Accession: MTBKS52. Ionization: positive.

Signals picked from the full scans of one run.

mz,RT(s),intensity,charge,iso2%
110.524,382,6.7e0,-,-
443.267,382,6.1e0,-,-
100.025,382,5.1e0,-,-
111.978,382,2.5e1,-,-
186.964,383,5.3e1,-,-
155.000,383,1.7e1,-,-
143.964,383,1.4e1,-,-
117.926,383,7.3e0,-,-
112.954,383,1.2e1,-,-
873.197,384,9.5e1,-,-
778.225,384,2.4e1,-,-
113.968,385,8.9e1,-,-
112.018,385,4.4e1,-,-
159.978,385,2.0e1,-,-
115.965,385,2.0e1,-,-
142.990,385,8.1e0,-,-
111.022,386,9.2e1,-,-
111.521,386,1.1e1,-,-
199.985,386,6.1e0,-,-
241.885,388,1.7e1,-,-
115.955,388,1.1e1,-,-
419.096,388,3.3e1,-,-
149.960,388,8.3e0,-,-
102.005,388,3.0e0,-,-
184.983,389,1.2e1,-,-
130.970,390,9.5e1,-,-
186.964,390,6.4e1,-,-
139.997,390,1.7e1,-,-
110.021,391,2.7e1,-,-
258.880,391,1.0e1,-,-
141.967,391,7.3e1,-,-
1032.780,392,3.0e0,-,-
117.968,393,9.7e0,-,-
100.014,393,7.1e0,-,-
155.000,393,2.4e1,-,-
100.511,394,1.7e1,-,-
112.520,394,1.0e1,-,-
111.984,395,3.3e1,-,-
131.935,395,6.1e0,-,-
153.139,396,4.1e0,-,-
141.001,396,9.1e0,-,-
113.012,397,6.0e0,-,-
315.235,397,2.3e1,-,-
114.973,397,2.2e1,-,-
143.962,398,1.8e1,-,-
142.995,398,4.1e0,-,-
117.936,399,1.4e1,-,-
172.001,400,1.7e1,-,-
113.968,400,7.5e1,-,-
145.952,402,1.4e1,-,-
803.279,403,9.1e0,-,-
110.019,404,2.4e1,-,-
111.514,404,9.5e0,-,-
843.264,404,7.1e0,-,-
110.968,404,5.1e0,-,-
112.960,404,2.0e1,-,-
147.974,406,1.0e1,-,-
102.085,406,9.1e0,-,-
172.003,407,2.2e1,-,-
102.507,407,4.5e0,-,-
143.980,407,1.2e1,-,-
140.965,408,8.1e0,-,-
139.989,409,2.8e1,-,-
142.970,409,6.1e0,-,-
138.000,409,4.6e0,-,-
130.969,410,9.3e1,-,-
156.975,410,1.9e1,-,-
112.970,410,1.5e1,-,-
117.945,410,1.4e1,-,-
156.968,410,1.4e1,-,-
172.982,410,1.1e1,-,-
100.507,411,2.1e1,-,-
159.972,411,2.1e1,-,-
171.996,412,1.8e1,-,-
303.907,412,1.2e1,-,-
110.515,412,4.1e0,-,-
186.963,412,6.1e1,-,-
114.076,412,1.2e1,-,-
111.986,414,3.8e1,-,-
139.995,414,2.5e1,-,-
113.009,414,4.1e0,-,-
141.965,415,7.1e1,-,-
112.016,415,5.1e1,-,-
114.965,415,1.3e1,-,-
155.991,415,6.4e0,-,-
115.967,415,2.4e1,-,-
126.966,415,1.2e1,-,-
102.098,417,5.4e0,-,-
117.937,417,1.1e1,-,-
142.962,417,8.1e0,-,-
131.971,417,5.1e0,-,-
258.903,419,1.6e1,-,-
126.955,419,1.0e1,-,-
127.972,419,7.8e0,-,-
130.971,419,8.4e1,-,-
171.993,420,2.0e1,-,-
154.994,420,2.2e1,-,-
128.955,421,8.5e1,-,-
143.964,421,1.4e1,-,-
111.524,421,1.3e1,-,-
